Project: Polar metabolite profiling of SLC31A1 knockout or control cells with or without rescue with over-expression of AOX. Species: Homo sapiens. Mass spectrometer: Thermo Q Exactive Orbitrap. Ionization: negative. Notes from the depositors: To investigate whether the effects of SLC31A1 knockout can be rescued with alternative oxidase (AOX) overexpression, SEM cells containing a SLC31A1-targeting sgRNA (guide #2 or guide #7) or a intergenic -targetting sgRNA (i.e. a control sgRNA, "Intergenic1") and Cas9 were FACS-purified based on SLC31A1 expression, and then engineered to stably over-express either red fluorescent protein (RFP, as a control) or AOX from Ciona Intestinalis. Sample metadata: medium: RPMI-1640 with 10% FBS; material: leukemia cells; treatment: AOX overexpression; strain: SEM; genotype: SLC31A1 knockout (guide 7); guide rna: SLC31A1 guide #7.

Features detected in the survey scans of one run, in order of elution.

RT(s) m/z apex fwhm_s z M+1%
493 434.067 8.4e4 4 - -
493 297.048 7.6e4 4 - -
494 144.969 1.0e6 7 - -
494 141.019 2.7e5 31 - -
494 155.035 1.9e5 30 - -
494 333.064 1.7e5 14 - -
494 515.090 1.1e5 21 - -
494 196.986 1.0e5 6 - -
494 367.089 9.0e4 19 - -
494 286.028 7.7e4 4 - -
494 368.090 7.3e4 7 - -
496 139.985 1.7e6 16 - -
496 163.018 2.2e5 6 - -
496 134.046 2.0e5 6 - -
496 159.030 1.9e5 13 - -
496 229.084 1.3e5 4 - -
496 350.042 1.2e5 4 - -
496 222.992 1.0e5 10 - -
496 229.997 9.5e4 6 - -
496 323.009 8.7e4 7 - -
496 315.073 8.3e4 4 - -
496 564.954 8.0e4 4 - -
497 305.052 9.9e5 15 - -
497 178.992 3.2e5 36 - -
497 134.989 3.0e5 9 - -
497 123.009 2.5e5 31 - -
497 179.020 2.2e5 28 - -
497 267.073 1.8e5 14 - -
497 141.980 1.8e5 8 - -
497 202.036 1.7e5 8 - -
497 198.986 1.7e5 13 - -
497 375.076 1.5e5 9 - -
497 325.042 1.5e5 11 - -
497 213.041 1.3e5 15 - -
497 361.042 1.2e5 12 - -
497 349.040 1.2e5 8 - -
497 319.068 1.2e5 16 - -
497 421.080 1.1e5 13 - -
497 433.062 1.0e5 15 - -
497 255.015 1.0e5 5 - -
497 393.049 8.9e4 5 - -
497 297.048 7.8e4 16 - -
497 233.056 7.6e4 5 - -
499 135.025 6.6e5 7 - -
499 201.041 6.0e5 34 - -
499 149.046 2.8e5 18 - -
499 372.023 2.2e5 19 - -
499 136.040 2.1e5 31 - -
499 250.029 1.7e5 9 - -
499 93.034 1.4e5 7 - -
499 275.014 1.1e5 13 - -
499 294.055 1.0e5 5 - -
499 350.055 9.4e4 9 - -
499 290.088 9.4e4 6 - -
499 216.015 8.5e4 8 - -
499 377.035 8.5e4 6 - -
499 244.986 8.1e4 6 - -
499 419.064 8.0e4 6 - -
499 357.031 7.8e4 5 - -
499 247.094 7.4e4 8 - -
499 325.067 7.4e4 9 - -
500 467.084 1.4e5 15 - -
500 151.004 1.2e6 15 - -
500 353.054 5.2e5 18 1 14
500 263.058 3.8e5 6 - -
500 253.057 3.6e5 11 - -
500 232.055 3.2e5 12 - -
500 351.075 2.8e5 6 - -
500 292.069 2.5e5 37 - -
500 327.058 2.5e5 18 1 25
500 200.998 2.5e5 30 - -
500 381.050 2.1e5 24 - -
500 318.065 2.0e5 15 - -
500 229.036 2.0e5 12 - -
500 307.032 1.9e5 9 - -
500 166.999 1.6e5 12 - -
500 239.004 1.6e5 3 - -
500 407.064 1.5e5 6 - -
500 279.071 1.3e5 7 - -
500 405.086 1.2e5 12 - -
500 138.986 9.7e4 10 - -
500 277.039 8.2e4 5 - -
500 325.999 7.7e4 5 - -
501 495.080 7.5e4 13 - -
502 114.020 3.2e5 33 - -
502 133.014 2.8e5 36 - -
502 264.073 2.7e5 13 - -
502 110.025 2.5e5 27 - -
502 134.989 2.3e5 13 - -
502 158.994 1.5e5 6 - -
502 161.036 1.2e5 9 - -
502 321.028 1.2e5 9 - -
502 335.028 8.8e4 8 - -
502 273.062 8.2e4 8 - -
502 491.103 7.3e4 8 - -
503 145.009 1.4e6 18 - -
503 237.062 9.4e5 25 1 8
503 144.969 4.6e5 8 - -
503 201.052 4.2e5 13 - -
503 137.025 2.3e5 28 - -
503 108.004 1.6e5 24 - -
503 199.991 1.5e5 25 - -
503 183.007 1.3e5 12 - -
503 487.096 1.1e5 13 - -
503 230.987 1.0e5 10 - -
503 280.983 9.1e4 8 - -
503 115.076 8.7e4 8 - -
503 274.001 7.9e4 6 - -
504 371.020 1.4e6 18 - -
505 231.063 3.9e5 12 - -
505 144.966 3.2e5 6 - -
505 116.035 2.5e5 33 - -
505 233.031 2.3e5 20 - -
505 226.018 2.2e5 16 - -
505 164.989 1.9e5 28 - -
505 352.057 1.6e5 9 - -
505 199.171 1.6e5 24 - -
505 593.101 1.6e5 16 - -
505 127.999 1.5e5 18 - -
505 151.994 1.2e5 9 - -
505 463.110 1.1e5 28 - -
505 293.069 9.6e4 7 - -
505 348.075 9.5e4 10 - -
505 347.063 9.4e4 4 - -
505 151.052 8.3e4 6 - -
506 308.099 3.8e5 12 - -
506 392.092 3.5e5 15 1 31
506 234.062 2.6e5 30 - -
506 212.003 2.4e5 27 - -
506 215.056 1.6e5 9 - -
506 146.024 1.3e5 6 - -
506 144.995 1.3e5 10 - -
506 402.014 1.3e5 9 - -
506 171.139 1.2e5 14 - -
506 435.094 1.2e5 6 - -
506 290.089 7.6e4 6 - -
508 168.013 7.8e5 19 - -
508 255.992 2.8e5 9 - -
508 196.055 2.1e5 19 - -
508 319.032 1.2e5 7 - -
508 246.062 1.2e5 6 - -
508 280.029 1.1e5 18 - -
508 317.051 1.1e5 18 - -
508 82.030 1.0e5 9 - -
508 366.971 8.7e4 4 - -
508 395.047 8.5e4 10 - -
508 269.031 7.7e4 18 - -
508 256.047 7.3e4 4 - -
509 121.030 5.2e5 36 - -
509 144.966 3.8e5 7 - -
509 193.036 2.5e5 19 - -
509 221.067 1.7e5 10 - -
511 155.001 1.1e6 39 - -
511 203.020 1.1e6 13 1 13
511 291.072 7.6e5 25 - -
511 331.088 4.6e5 9 - -
511 123.062 2.8e5 10 - -
511 98.025 2.2e5 33 - -
511 345.068 1.9e5 12 - -
511 143.108 1.9e5 30 - -
511 329.073 1.8e5 11 - -
511 364.070 1.5e5 11 - -
511 355.034 1.4e5 6 - -
511 118.030 1.4e5 21 - -
511 242.177 1.3e5 4 - -
511 378.067 1.2e5 13 - -
511 209.990 1.2e5 6 - -
511 157.051 1.1e5 6 - -
511 369.046 1.1e5 9 - -
511 371.047 1.0e5 4 - -
511 257.078 7.6e4 9 - -
511 431.066 7.4e4 15 - -
512 269.015 1.8e5 15 - -
512 353.071 5.3e5 12 - -
512 369.086 3.5e5 12 1 19
512 125.025 3.4e5 31 - -
512 145.051 2.3e5 27 - -
512 145.024 2.1e5 12 - -
512 183.000 1.6e5 19 - -
512 345.084 1.5e5 10 - -
512 183.030 1.4e5 13 - -
512 223.000 1.3e5 10 - -
512 227.202 1.1e5 12 - -
512 365.073 1.1e5 5 - -
512 368.090 1.0e5 15 - -
514 111.009 1.4e6 25 - -
514 165.050 4.5e5 13 - -
514 164.982 3.3e5 6 - -
514 187.022 2.4e5 7 - -
514 221.031 2.0e5 9 - -
514 74.025 1.9e5 30 - -
514 139.051 1.2e5 10 - -
514 303.466 1.1e5 4 - -
514 159.066 9.8e4 7 - -
514 319.068 9.0e4 9 - -
514 278.013 8.1e4 4 - -
515 165.046 8.0e5 15 - -
515 154.062 4.9e5 16 - -
515 122.025 3.5e5 34 - -
515 201.982 2.7e5 27 - -
515 193.024 1.4e5 10 - -
515 161.036 1.4e5 12 - -
515 383.986 1.2e5 12 - -
515 438.094 9.2e4 12 - -
515 469.102 7.8e4 3 - -
516 439.149 5.9e5 10 1 25
516 319.080 1.9e5 34 - -
516 451.093 8.1e4 13 - -
517 365.054 1.4e6 18 - -
517 461.075 6.8e5 16 - -
517 163.074 5.7e5 13 - -
517 357.068 5.3e5 13 - -
517 152.989 5.1e5 37 - -
517 88.988 4.6e5 28 - -
517 363.057 4.4e5 13 - -
517 439.091 4.0e5 9 - -
517 364.057 3.9e5 15 - -
517 383.065 3.5e5 19 - -
517 333.047 3.5e5 15 - -
517 381.085 3.3e5 9 1 9
517 419.065 3.2e5 9 - -
517 164.985 2.9e5 6 - -
517 135.057 2.6e5 31 - -
517 207.051 1.9e5 19 - -
517 229.083 1.8e5 10 - -
517 304.068 1.8e5 7 - -
517 380.091 1.6e5 7 - -
517 292.075 1.6e5 15 - -
517 422.144 1.4e5 8 - -
517 198.986 1.3e5 9 - -
517 411.098 1.2e5 27 - -
517 371.047 1.1e5 4 - -
517 138.986 1.1e5 7 - -
517 399.024 1.0e5 4 - -
517 397.080 1.0e5 10 - -
517 379.051 1.0e5 22 - -
517 513.118 9.6e4 6 - -
517 294.084 7.8e4 6 - -
518 664.120 8.3e5 12 1 29
518 171.007 5.0e5 9 - -
518 102.020 3.7e5 28 - -
518 351.094 3.2e5 15 1 18
518 383.047 2.7e5 10 - -
518 228.000 2.1e5 6 - -
518 92.048 1.9e5 7 - -
518 116.983 1.6e5 21 - -
518 127.040 1.6e5 9 - -
518 331.556 1.5e5 10 - -
518 112.999 1.4e5 22 - -
518 121.041 1.4e5 18 - -
518 197.022 1.4e5 6 - -
518 237.125 1.2e5 12 - -
518 428.097 1.2e5 15 - -
518 112.012 1.2e5 9 - -
518 163.062 1.1e5 10 - -
518 199.025 1.1e5 9 - -
518 289.057 1.1e5 15 - -
518 354.996 1.0e5 12 - -
518 238.979 9.8e4 4 - -
518 248.050 9.0e4 9 - -
518 454.057 7.9e4 15 - -
519 242.080 2.1e5 9 - -
519 366.057 1.8e5 17 - -
519 440.094 8.3e4 7 - -
520 119.035 1.2e6 15 - -
520 106.996 4.8e5 36 - -
520 165.020 4.7e5 34 - -
520 223.046 3.8e5 13 - -
520 369.004 3.3e5 16 1 22
520 318.097 3.1e5 9 1 6
520 218.031 2.8e5 28 - -
520 290.100 2.0e5 21 - -
520 148.033 1.9e5 24 - -
520 460.079 1.8e5 13 - -
520 109.041 1.6e5 27 - -
520 144.031 1.4e5 16 - -
520 256.096 1.3e5 9 - -
520 408.060 1.2e5 12 - -
520 380.065 1.1e5 7 - -
520 445.100 9.7e4 12 - -
520 513.089 9.3e4 13 - -
520 402.117 9.2e4 9 - -
520 418.069 9.2e4 12 - -
520 258.062 8.6e4 3 - -
520 422.066 8.3e4 9 - -
520 383.085 8.2e4 3 - -
520 283.046 8.0e4 6 - -
521 331.050 1.2e5 12 - -
521 219.176 2.8e5 28 - -
521 193.008 2.4e5 33 - -
521 120.999 2.2e5 33 - -
521 151.051 2.1e5 10 - -
521 96.009 1.4e5 19 - -
521 263.002 1.4e5 10 - -
521 462.079 1.3e5 13 - -
521 413.095 1.1e5 9 - -
521 251.078 1.1e5 6 - -
521 271.058 9.6e4 15 - -
521 367.090 8.9e4 10 - -
521 371.084 8.8e4 10 - -
521 260.993 8.7e4 4 - -
521 327.034 8.4e4 4 - -
521 537.108 8.3e4 4 - -
521 557.142 8.0e4 12 - -
521 346.047 8.0e4 3 - -
521 273.062 7.9e4 7 - -
522 348.063 1.0e6 8 - -
522 319.049 5.2e5 10 - -
523 353.993 7.7e5 12 - -
523 189.004 7.1e5 9 - -
523 76.970 4.4e5 37 - -
523 217.036 4.2e5 15 - -
523 347.044 4.1e5 12 - -
523 432.128 3.8e5 7 1 9
523 263.041 3.6e5 12 - -
523 456.088 3.2e5 20 - -
523 421.062 2.9e5 12 - -
523 233.067 2.3e5 4 - -
523 226.019 2.3e5 4 - -
523 429.049 2.2e5 7 - -
523 234.992 2.1e5 28 - -
523 479.085 1.6e5 9 - -
523 382.064 1.5e5 10 - -
523 221.031 1.5e5 4 - -
523 318.052 1.5e5 7 - -
523 379.070 1.4e5 6 - -
523 447.058 1.3e5 4 - -
523 265.020 1.3e5 4 - -
523 407.064 1.3e5 7 - -
523 437.081 1.3e5 16 - -
523 365.018 1.3e5 3 - -
523 275.013 1.2e5 4 - -
523 247.035 1.2e5 7 - -
523 301.057 1.1e5 3 - -
524 112.988 1.4e6 12 - -
524 343.043 6.8e5 15 1 32
524 365.037 4.5e5 19 1 8
524 91.022 4.1e5 34 - -
524 157.124 3.4e5 34 - -
524 226.013 2.2e5 4 - -
524 276.073 1.9e5 4 - -
526 253.003 6.3e5 19 - -
526 301.044 6.0e5 7 - -
526 340.061 5.9e5 10 - -
526 126.003 5.7e5 10 - -
526 489.068 3.4e5 10 - -
526 391.053 3.4e5 6 - -
526 262.066 3.3e5 4 - -
526 608.162 3.3e5 9 1 12
526 271.004 3.3e5 7 - -
526 449.075 3.1e5 10 - -
526 279.072 2.4e5 4 - -
526 347.026 2.2e5 4 - -
526 417.068 2.0e5 4 - -
526 362.051 1.9e5 4 - -
527 333.069 3.3e5 4 - -
527 607.937 2.6e5 4 - -
527 376.006 2.4e5 4 - -
528 131.035 1.2e6 28 - -
528 272.089 6.2e5 66 - -
528 334.077 4.9e5 47 - -
528 106.996 3.8e5 6 - -
528 619.100 3.2e5 10 - -
528 437.021 3.1e5 4 - -
528 397.964 2.8e5 4 - -
530 175.315 1.0e6 19 - -
530 322.022 4.6e5 16 - -
530 440.105 4.2e5 7 - -
530 311.063 3.5e5 4 - -
530 369.057 3.4e5 7 - -
530 302.035 3.4e5 4 - -
530 389.073 3.1e5 7 - -
531 157.014 1.2e6 22 - -
531 375.003 9.3e5 10 - -
531 73.029 8.0e5 16 - -
531 174.733 7.2e5 12 - -
531 170.009 5.6e5 6 - -
531 350.049 4.6e5 4 - -
531 226.997 4.1e5 4 - -
531 392.091 3.9e5 4 - -
531 372.031 3.4e5 4 - -
531 363.038 3.3e5 4 - -
533 152.989 5.8e5 12 - -
533 257.981 5.4e5 4 - -
533 570.999 4.3e5 4 - -
533 230.067 3.6e5 4 - -
533 495.109 3.4e5 4 - -
533 535.075 3.3e5 4 - -
533 406.099 3.3e5 4 - -
533 337.042 3.3e5 4 - -
533 319.080 3.3e5 4 - -
533 393.014 3.1e5 22 - -
534 351.103 1.5e5 19 - -
534 544.071 8.4e4 12 - -
534 693.124 7.5e4 10 - -
534 471.071 6.0e5 10 1 8
534 264.073 4.8e5 13 - -
534 256.237 4.2e5 4 - -
534 347.044 4.2e5 9 - -
534 234.062 3.0e5 4 - -
